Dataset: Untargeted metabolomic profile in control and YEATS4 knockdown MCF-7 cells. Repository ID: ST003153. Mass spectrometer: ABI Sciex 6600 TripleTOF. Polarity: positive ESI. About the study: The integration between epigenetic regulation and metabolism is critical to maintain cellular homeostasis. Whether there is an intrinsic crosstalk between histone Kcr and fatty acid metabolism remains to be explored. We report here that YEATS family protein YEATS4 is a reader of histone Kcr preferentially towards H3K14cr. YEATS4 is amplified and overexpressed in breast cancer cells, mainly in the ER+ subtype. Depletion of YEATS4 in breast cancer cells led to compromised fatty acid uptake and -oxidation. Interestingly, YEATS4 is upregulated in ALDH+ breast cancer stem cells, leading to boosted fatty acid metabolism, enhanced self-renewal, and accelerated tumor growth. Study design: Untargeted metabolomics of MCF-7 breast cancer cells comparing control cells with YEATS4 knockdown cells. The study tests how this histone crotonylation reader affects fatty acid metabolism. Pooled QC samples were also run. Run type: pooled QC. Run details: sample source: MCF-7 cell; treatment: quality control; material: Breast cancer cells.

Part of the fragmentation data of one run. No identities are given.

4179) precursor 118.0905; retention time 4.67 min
42.035:32 55.056:999 56.051:48 57.060:214 59.050:21 72.083:682

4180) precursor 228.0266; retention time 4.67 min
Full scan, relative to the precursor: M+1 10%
55.056:587 56.051:66 57.057:151 72.083:999 83.062:25 93.047:32 95.062:26 98.977:84 110.074:411 121.997:68 140.001:21 156.083:35

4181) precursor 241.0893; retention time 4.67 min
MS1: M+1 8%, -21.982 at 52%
54.993:24 72.084:24 82.997:24 98.977:999 110.073:50 113.027:31 121.994:24 123.056:148 151.053:94 152.034:24 154.074:31 169.064:31 196.065:31 241.088:31

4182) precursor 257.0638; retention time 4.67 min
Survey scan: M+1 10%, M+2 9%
54.988:24 56.966:49 72.082:49 72.958:37 84.961:24 86.099:69 96.998:24 98.977:999 108.015:24 110.029:24 116.004:24 123.056:24 139.010:37 156.041:132

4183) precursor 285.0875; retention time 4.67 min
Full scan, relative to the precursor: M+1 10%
56.965:118 65.969:25 72.965:37 98.977:50 108.015:37 121.994:636 126.025:76 138.033:37 140.005:679 156.037:279 168.002:999 174.053:50 186.018:62 239.078:193

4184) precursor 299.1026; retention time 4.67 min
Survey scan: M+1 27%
56.966:172 98.977:172 121.992:540 124.004:172 136.078:430 140.005:999 142.058:172 152.069:172 156.035:258 157.041:172 165.057:172 168.004:815 191.071:344 239.078:258

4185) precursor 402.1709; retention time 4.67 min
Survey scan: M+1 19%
70.065:395 86.097:119 141.106:366 142.110:89 156.039:154 168.004:183 169.105:590 170.104:405 224.994:185 239.085:148 273.123:578 285.090:999 291.130:119 303.096:148

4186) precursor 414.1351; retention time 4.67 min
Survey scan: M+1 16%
72.959:32 118.093:32 121.992:32 140.003:81 141.104:32 156.044:21 168.002:345 224.989:32 239.080:143 257.089:42 273.133:42 285.087:999 297.051:66 303.093:55

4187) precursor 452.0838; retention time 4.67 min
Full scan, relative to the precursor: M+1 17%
72.079:24 91.880:24 108.078:24 118.089:47 168.001:71 239.078:94 282.068:47 285.085:118 303.098:47 323.034:280 335.004:118 353.009:47 414.170:47 452.087:999

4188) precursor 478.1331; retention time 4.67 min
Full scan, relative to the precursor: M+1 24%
118.083:49 220.036:401 289.083:49 318.977:98 321.087:49 323.031:49 332.058:49 349.086:999 388.070:49 436.101:49 437.114:155 448.014:98 452.099:123 459.968:49

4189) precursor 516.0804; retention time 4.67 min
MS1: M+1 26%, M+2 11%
59.030:29 72.077:29 165.027:29 189.056:29 197.139:29 220.042:57 298.193:29 304.316:29 321.076:29 335.004:86 349.088:144 387.033:235 405.040:57 516.080:999

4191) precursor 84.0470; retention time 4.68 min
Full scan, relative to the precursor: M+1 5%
41.042:749 42.037:999 42.903:214 43.021:500 43.982:214 49.944:214 52.019:214 53.058:214 56.054:749 56.968:214 57.940:214 66.038:500 70.903:250 84.046:999

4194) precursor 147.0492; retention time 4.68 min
41.039:88 56.050:185 56.967:29 58.063:29 58.919:29 64.928:59 65.038:164 67.053:59 69.057:59 84.047:999 86.062:88 89.041:59 91.057:622 119.051:250

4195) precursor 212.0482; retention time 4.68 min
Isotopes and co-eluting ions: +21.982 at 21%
56.019:250 56.966:250 70.064:500 71.013:250 82.071:250 83.064:500 84.043:250 87.985:250 88.969:500 93.063:250 124.090:999 126.038:500 166.039:500 167.086:750

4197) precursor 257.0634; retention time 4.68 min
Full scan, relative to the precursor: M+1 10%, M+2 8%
54.984:23 56.969:57 72.082:34 72.963:23 84.047:280 86.099:160 93.998:23 96.995:23 98.977:999 126.025:57 130.056:115 156.037:131 174.051:34 216.062:57

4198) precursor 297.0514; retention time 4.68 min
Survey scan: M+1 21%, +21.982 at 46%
56.965:113 72.083:113 73.048:226 96.016:113 98.979:999 111.102:113 115.930:113 118.095:113 121.039:113 121.992:113 127.083:113 129.004:113 140.011:339 168.004:226

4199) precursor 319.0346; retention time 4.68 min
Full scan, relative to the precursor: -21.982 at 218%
40.017:200 49.915:200 56.052:400 61.026:200 95.060:200 110.073:999 156.083:400 159.992:400 166.063:400 171.086:400 201.097:599 220.036:400 259.135:400 271.062:400

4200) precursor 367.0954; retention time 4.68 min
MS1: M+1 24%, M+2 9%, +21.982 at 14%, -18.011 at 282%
112.010:201 124.009:194 147.989:102 156.002:999 176.148:61 192.038:61 202.029:61 206.020:61 220.036:671 238.043:61 265.978:61 275.087:61 293.092:82 337.086:202

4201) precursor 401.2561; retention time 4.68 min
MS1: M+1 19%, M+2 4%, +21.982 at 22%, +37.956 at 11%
70.067:479 84.044:34 86.097:360 120.075:34 141.104:415 156.002:56 157.141:45 169.103:999 185.137:148 215.146:63 220.040:74 233.161:134 282.193:174 286.190:96

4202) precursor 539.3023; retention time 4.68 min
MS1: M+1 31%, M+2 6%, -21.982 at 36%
70.068:38 86.099:25 141.104:95 157.138:25 169.106:109 185.135:25 220.038:25 233.157:25 282.058:25 282.193:25 396.202:38 409.996:38 440.228:143 539.310:999

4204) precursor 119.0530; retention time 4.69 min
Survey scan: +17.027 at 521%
40.029:21 42.036:35 44.051:21 54.047:35 55.056:374 56.060:999 57.060:161 58.063:163 59.053:21 65.039:63 72.084:250 73.088:758 91.056:60

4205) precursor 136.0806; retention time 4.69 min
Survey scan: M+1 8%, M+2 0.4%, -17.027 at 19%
51.021:21 55.054:21 56.059:52 58.061:31 65.039:203 73.086:52 77.040:42 91.057:999 92.025:31 94.042:31 107.052:325 109.015:31 118.067:31 119.041:140

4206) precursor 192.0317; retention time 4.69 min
62.983:999 65.044:999 70.062:500 74.028:500 79.048:500 86.043:500 91.057:999 94.994:500 103.025:500 107.049:500 119.045:500 120.900:500 129.048:999 132.049:500

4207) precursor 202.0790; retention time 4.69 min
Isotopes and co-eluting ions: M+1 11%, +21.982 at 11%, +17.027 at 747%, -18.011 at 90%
40.984:39 43.023:39 72.083:39 84.046:78 84.998:39 91.057:195 100.976:117 102.969:117 118.067:390 119.077:999 126.041:235 143.011:78 156.042:634 184.049:78

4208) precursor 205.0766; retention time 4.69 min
56.967:166 86.032:166 91.060:166 117.062:249 118.069:999 119.073:166 130.070:166 132.087:249 142.064:166 143.083:166 144.088:415 146.062:665 163.976:249 170.060:249

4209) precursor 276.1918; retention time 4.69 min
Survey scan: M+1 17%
57.035:41 60.083:103 69.070:171 72.081:41 73.066:103 85.031:999 86.097:137 97.068:274 98.977:534 115.075:166 143.125:62 156.042:62 199.101:62 216.053:62

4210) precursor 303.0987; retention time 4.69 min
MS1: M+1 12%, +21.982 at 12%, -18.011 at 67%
56.966:59 84.915:59 85.033:89 86.103:59 98.975:89 110.076:118 112.008:492 124.010:617 142.021:167 156.002:999 174.049:59 229.098:118 241.092:118 273.091:59

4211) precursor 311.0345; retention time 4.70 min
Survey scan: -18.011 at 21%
122.074:498 123.083:111 124.079:111 141.056:111 142.054:111 156.009:222 163.977:370 167.999:111 170.069:166 171.073:277 172.063:999 181.980:111 190.076:348 224.099:111

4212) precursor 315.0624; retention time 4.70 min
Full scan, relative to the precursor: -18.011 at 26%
58.014:250 72.960:500 94.120:500 95.045:250 98.980:500 156.035:999 157.045:500 158.034:500 163.974:500 174.062:500 256.983:500 257.100:999 273.126:500 274.121:749

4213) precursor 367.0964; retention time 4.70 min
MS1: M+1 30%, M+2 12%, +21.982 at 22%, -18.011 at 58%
112.010:335 124.007:187 136.082:66 147.987:66 156.004:819 156.944:66 174.029:99 176.046:66 176.154:132 220.036:999 244.168:99 292.054:132 293.094:99 337.086:327

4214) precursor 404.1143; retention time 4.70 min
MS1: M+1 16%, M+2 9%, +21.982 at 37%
49.072:154 85.970:154 86.097:154 112.010:154 156.004:307 196.032:461 213.058:999 225.116:307 239.098:615 257.109:461 283.985:461 287.132:461 337.096:307 374.093:307

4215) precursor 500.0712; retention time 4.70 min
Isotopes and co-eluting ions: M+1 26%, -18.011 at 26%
128.831:200 140.076:400 181.236:200 182.033:200 194.077:200 196.028:200 203.023:200 267.010:400 311.001:599 341.006:999 370.170:400 371.011:599 440.119:599 452.045:400

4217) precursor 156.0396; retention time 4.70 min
44.035:65 54.037:65 56.053:131 56.967:196 72.082:65 78.985:65 81.048:131 82.057:327 83.063:742 83.939:65 84.965:131 93.047:327 95.067:131 110.074:999

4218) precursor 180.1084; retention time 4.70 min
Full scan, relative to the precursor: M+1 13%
45.034:75 55.021:30 56.968:45 73.029:197 80.047:30 93.061:213 108.084:999 110.060:30 119.070:30 120.095:30 121.098:30 134.099:45 165.092:30 180.106:352

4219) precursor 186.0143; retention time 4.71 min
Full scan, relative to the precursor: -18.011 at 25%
77.040:200 79.060:200 82.048:200 83.000:200 84.053:200 84.995:999 86.061:200 93.058:200 103.015:200 103.976:200 104.089:200 108.084:599 113.007:599 180.110:400

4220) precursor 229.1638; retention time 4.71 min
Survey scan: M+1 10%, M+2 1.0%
58.066:128 59.075:49 60.082:210 68.052:24 70.068:946 96.085:84 110.071:46 111.078:54 114.060:80 116.074:44 124.079:122 142.091:999 170.085:61 229.163:832

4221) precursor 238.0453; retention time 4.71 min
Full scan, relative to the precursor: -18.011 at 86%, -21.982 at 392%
56.964:728 58.067:93 59.048:93 60.082:93 70.067:416 72.962:234 83.976:234 96.998:234 114.058:187 126.028:234 142.088:539 156.037:999 174.051:140 229.168:734

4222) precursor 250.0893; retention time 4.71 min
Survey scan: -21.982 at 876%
56.966:666 72.079:666 72.957:333 86.103:333 101.067:333 111.054:333 120.056:333 121.998:666 131.061:333 140.006:999 140.941:333 147.052:333 156.039:666 168.114:666

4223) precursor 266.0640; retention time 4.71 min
48.039:500 72.087:500 73.089:500 87.056:500 100.075:500 103.017:500 104.071:500 114.010:500 121.092:500 123.079:500 127.003:500 128.073:500 134.032:999 136.068:500

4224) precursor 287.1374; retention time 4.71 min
56.966:242 70.063:242 71.074:121 72.082:121 72.962:121 83.061:242 110.074:999 112.010:242 124.012:484 152.045:242 156.039:484 163.968:242 170.058:604 188.009:242

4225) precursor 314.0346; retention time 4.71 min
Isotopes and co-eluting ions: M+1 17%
56.966:52 70.068:78 72.084:52 72.960:151 84.963:52 126.023:78 139.012:104 156.037:999 174.054:78 214.960:329 256.094:130 273.123:407 291.137:78 314.032:78

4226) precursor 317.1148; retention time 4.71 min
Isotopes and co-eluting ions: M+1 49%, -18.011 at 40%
72.083:558 86.097:279 98.979:999 124.018:279 140.055:279 147.086:558 156.002:697 169.137:279 170.058:279 200.088:418 214.962:279 216.064:418 240.116:279 257.141:697

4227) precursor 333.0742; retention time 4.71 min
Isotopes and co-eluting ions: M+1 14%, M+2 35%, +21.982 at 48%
61.002:140 72.084:281 72.959:140 78.049:140 98.977:561 100.990:281 112.019:140 124.012:140 126.019:140 147.084:281 156.039:872 188.030:281 216.060:795 273.123:999

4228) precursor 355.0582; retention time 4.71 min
98.983:119 125.041:119 156.042:119 163.047:119 174.049:119 177.994:119 190.010:119 195.077:119 196.059:119 196.924:119 214.962:999 256.049:238 295.025:238 314.034:803

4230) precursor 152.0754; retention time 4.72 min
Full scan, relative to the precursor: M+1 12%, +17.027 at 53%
46.977:160 56.053:729 57.035:80 58.999:80 61.012:239 63.010:999 65.036:80 72.996:80 77.041:239 89.026:239 106.071:239 107.075:399 134.066:319 135.043:160

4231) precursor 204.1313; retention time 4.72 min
60.083:44 85.031:999

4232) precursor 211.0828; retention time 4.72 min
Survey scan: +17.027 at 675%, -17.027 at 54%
60.082:52 84.083:29 85.031:999 144.107:29

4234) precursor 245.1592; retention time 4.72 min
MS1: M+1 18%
58.066:166 59.075:83 60.083:207 70.068:999 72.081:83 100.078:260 102.971:391 114.058:307 116.074:83 118.918:83 136.080:83 140.075:166 142.036:166 154.935:83

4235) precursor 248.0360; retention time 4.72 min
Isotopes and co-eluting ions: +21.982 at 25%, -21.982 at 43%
40.960:250 56.050:250 56.966:999 70.064:250 71.954:250 72.085:250 72.963:250 82.001:999 98.976:749 137.069:500 142.002:749 146.918:500 165.970:500 245.166:500

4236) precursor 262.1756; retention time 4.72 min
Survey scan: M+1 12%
55.057:32 57.034:36 60.083:72 83.053:38 85.030:999 101.065:109 103.039:109 144.103:45

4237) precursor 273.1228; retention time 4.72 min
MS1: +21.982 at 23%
56.965:397 60.082:99 70.069:198 71.075:99 72.079:99 72.964:99 83.973:99 85.033:397 98.979:198 126.023:298 139.010:298 156.034:999 174.047:198 214.966:198

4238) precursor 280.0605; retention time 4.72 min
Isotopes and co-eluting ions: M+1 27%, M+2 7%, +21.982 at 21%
56.968:376 57.070:226 98.979:719 132.999:301 147.020:226 147.984:999 149.029:909 150.032:415 156.041:226 172.012:226 174.025:376 176.040:453 206.020:376 220.038:634

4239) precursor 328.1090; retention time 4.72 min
56.967:126 69.073:126 72.960:126 98.989:126 111.014:126 122.068:126 124.043:126 149.032:189 150.058:999 152.071:189 156.037:530 170.054:696 214.964:377 287.137:488

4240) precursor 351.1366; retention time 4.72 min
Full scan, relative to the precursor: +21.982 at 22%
56.969:139 77.907:139 78.094:139 98.984:139 122.065:139 123.097:139 147.991:278 150.063:556 170.054:278 192.032:278 202.017:278 220.032:999 238.047:417 290.123:278

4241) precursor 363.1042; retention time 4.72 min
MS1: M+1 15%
86.096:64 98.976:64 118.089:191 144.016:64 156.007:64 165.066:64 176.048:64 181.043:64 185.041:64 188.024:64 220.038:191 243.017:128 345.085:191 363.101:999

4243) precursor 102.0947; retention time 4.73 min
41.039:34 41.918:34 42.036:101 43.058:68 44.052:29 44.982:34 46.995:68 56.051:34 57.036:68 58.068:999 59.076:101 67.069:34 74.007:68 80.109:34

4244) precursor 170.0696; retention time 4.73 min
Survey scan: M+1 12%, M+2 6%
56.966:72 58.996:107 65.044:72 70.998:72 83.060:72 85.015:72 97.016:143 99.031:107 124.095:143 135.067:143 138.041:179 139.047:999 152.058:179 170.073:179

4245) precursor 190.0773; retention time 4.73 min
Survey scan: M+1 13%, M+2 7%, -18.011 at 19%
41.037:428 50.999:500 58.071:428 60.913:428 65.044:428 82.071:500 86.101:500 92.103:500 139.055:500 141.049:999 143.913:500 154.054:500 170.071:500 172.069:999

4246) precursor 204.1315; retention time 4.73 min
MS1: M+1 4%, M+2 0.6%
60.083:53 85.031:999

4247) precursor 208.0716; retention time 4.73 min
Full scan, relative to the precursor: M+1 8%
57.034:23 60.083:76 85.030:999 144.107:27

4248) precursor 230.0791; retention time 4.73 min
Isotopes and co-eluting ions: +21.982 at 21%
56.971:47 58.064:95 60.079:95 68.050:95 70.069:236 71.072:142 71.955:95 98.057:95 98.977:999 125.083:95 142.091:246 143.093:303 192.139:95 208.178:189

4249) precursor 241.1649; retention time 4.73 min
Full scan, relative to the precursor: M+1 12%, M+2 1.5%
58.066:163 70.068:22 84.082:103 98.100:25 98.977:196 100.116:8 128.111:65 144.105:17 168.108:12 196.106:81 213.169:7 241.165:999

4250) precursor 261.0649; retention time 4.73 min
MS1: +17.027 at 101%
55.056:32 58.067:47 61.947:32 70.067:32 81.997:47 84.082:47 98.977:300 102.972:84 128.113:63 132.996:47 147.989:47 196.101:63 206.022:79 241.162:999

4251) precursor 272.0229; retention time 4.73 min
56.968:666 70.067:666 71.038:333 72.965:333 75.029:333 86.099:666 91.026:333 93.084:333 98.980:999 124.043:333 154.938:999 156.955:666 172.953:666 206.022:666

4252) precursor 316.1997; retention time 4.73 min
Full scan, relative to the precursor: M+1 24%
69.070:160 70.069:999 86.096:319 98.972:160 99.080:160 100.077:160 116.075:319 120.058:160 154.937:319 156.041:160 157.099:160 158.038:160 169.141:319 217.131:319

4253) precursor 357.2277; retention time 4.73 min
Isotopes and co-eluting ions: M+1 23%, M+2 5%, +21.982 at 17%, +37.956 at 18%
70.067:999 86.075:250 109.005:250 122.071:250 123.048:250 125.028:250 158.080:250 169.145:500 171.124:250 182.973:250 184.951:250 214.958:250 256.981:500 272.026:500

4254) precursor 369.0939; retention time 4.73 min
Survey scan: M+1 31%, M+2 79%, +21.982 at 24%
72.016:95 74.059:95 77.901:95 81.995:95 102.952:189 107.985:95 155.043:189 188.009:999 204.042:189 214.960:189 220.038:189 250.127:189 307.178:189 328.054:283

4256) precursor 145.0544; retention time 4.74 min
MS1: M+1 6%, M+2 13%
42.028:500 43.015:500 44.954:428 46.998:428 48.968:428 51.993:428 56.054:500 62.930:999 83.895:500 85.034:500 91.037:500 122.020:500 128.035:500 138.119:500

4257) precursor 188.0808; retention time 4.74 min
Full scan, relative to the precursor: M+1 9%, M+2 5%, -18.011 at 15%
58.996:158 65.043:106 72.083:158 81.998:106 99.028:357 106.069:158 107.078:211 115.056:106 138.039:106 139.050:513 140.053:264 142.069:106 152.055:950 170.069:999

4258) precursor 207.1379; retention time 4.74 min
43.020:57 46.027:57 48.949:57 57.031:57 59.049:57 60.084:113 83.999:170 85.030:962 86.034:999 87.034:549 88.038:584 139.045:113 147.115:170 170.071:170

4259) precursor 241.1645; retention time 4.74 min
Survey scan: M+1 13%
58.066:134 70.065:19 84.083:101 98.099:15 98.979:138 128.111:54 144.105:17 168.108:9 196.102:82 213.167:6 241.164:999

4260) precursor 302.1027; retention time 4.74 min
44.050:24 56.965:24 58.066:47 70.067:35 84.084:47 98.097:24 98.976:282 128.111:47 147.987:64 183.001:93 196.108:47 206.022:35 220.034:76 241.162:999

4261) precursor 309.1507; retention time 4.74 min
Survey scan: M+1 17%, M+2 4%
81.048:40 122.076:487 140.060:49 170.071:999 188.082:382

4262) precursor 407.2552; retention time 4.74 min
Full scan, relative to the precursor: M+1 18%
60.082:35 85.030:113 145.053:52 170.069:20 204.132:999

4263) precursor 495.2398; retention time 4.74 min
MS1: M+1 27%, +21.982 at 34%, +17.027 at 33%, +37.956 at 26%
60.083:26 85.030:64 120.089:51 129.072:26 145.065:39 204.130:999 216.103:89 245.131:51 273.135:39 292.135:39 374.193:39 392.217:64 402.194:39 435.095:69

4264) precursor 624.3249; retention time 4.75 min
86.101:666 221.104:666 271.190:666 281.065:666 295.129:666 299.167:666 306.802:666 360.209:666 378.178:666 404.231:666 406.192:666 429.106:666 491.278:999 519.280:666

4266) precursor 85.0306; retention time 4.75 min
40.956:125 41.914:125 42.034:999 43.019:125 44.028:146 44.999:763 45.989:125 49.994:125 53.074:146 56.051:146 57.035:291 67.018:146 74.981:146 85.030:291

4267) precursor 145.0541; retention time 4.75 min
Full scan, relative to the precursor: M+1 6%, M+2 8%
40.949:285 42.035:285 43.021:666 45.941:285 46.990:285 47.938:285 50.905:333 62.932:999 84.087:333 85.030:666 100.065:333 103.964:333 109.982:333 131.965:666

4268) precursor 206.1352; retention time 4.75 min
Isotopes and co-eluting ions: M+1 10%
43.018:42 57.033:28 58.066:26 60.080:107 61.085:32 82.997:25 85.031:999 86.034:517 87.035:877 144.107:21 146.111:30

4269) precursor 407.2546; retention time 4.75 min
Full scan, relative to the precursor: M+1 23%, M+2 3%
60.082:21 85.030:90 145.053:47 204.130:999

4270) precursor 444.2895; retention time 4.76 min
85.030:49 145.051:33 204.130:999 241.162:93

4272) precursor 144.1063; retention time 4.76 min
40.027:62 41.040:62 42.036:62 43.018:73 43.986:62 45.954:62 49.069:62 49.918:62 58.067:218 59.075:145 84.086:999 85.033:145 102.972:218 129.087:145

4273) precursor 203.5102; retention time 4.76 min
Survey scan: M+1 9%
60.083:45 85.032:999

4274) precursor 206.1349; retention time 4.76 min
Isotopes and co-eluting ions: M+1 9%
43.018:23 57.035:37 60.082:125 85.032:999 86.034:302 87.035:475

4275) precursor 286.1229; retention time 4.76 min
43.020:123 70.065:583 85.029:999 86.032:308 87.036:600 100.116:123 116.073:185 117.069:123 119.078:185 124.028:123 127.094:246 136.078:185 167.024:720 223.082:246

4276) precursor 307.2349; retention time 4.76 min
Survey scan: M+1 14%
60.082:68 104.111:999

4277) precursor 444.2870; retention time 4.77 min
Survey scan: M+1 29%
85.029:53 104.111:30 145.052:49 204.132:999 241.167:132 403.060:27

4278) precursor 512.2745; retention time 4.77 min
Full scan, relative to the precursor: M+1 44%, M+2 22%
85.032:55 122.074:21 145.053:32 188.080:196 204.130:999

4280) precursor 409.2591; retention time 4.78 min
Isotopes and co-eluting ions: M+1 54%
60.083:96 61.087:26 85.029:274 86.035:43 87.036:43 144.109:26 145.053:94 146.057:53 147.057:53 162.054:43 194.030:50 204.130:999 205.135:804 206.137:831

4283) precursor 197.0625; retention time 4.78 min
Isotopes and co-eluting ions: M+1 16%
55.043:166 56.964:999 68.049:166 69.080:166 70.070:166 70.961:333 71.954:166 72.940:666 78.035:166 81.048:333 95.062:500 96.070:500 114.952:666 142.953:500

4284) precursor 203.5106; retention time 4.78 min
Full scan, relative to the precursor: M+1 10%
60.082:41 85.031:999
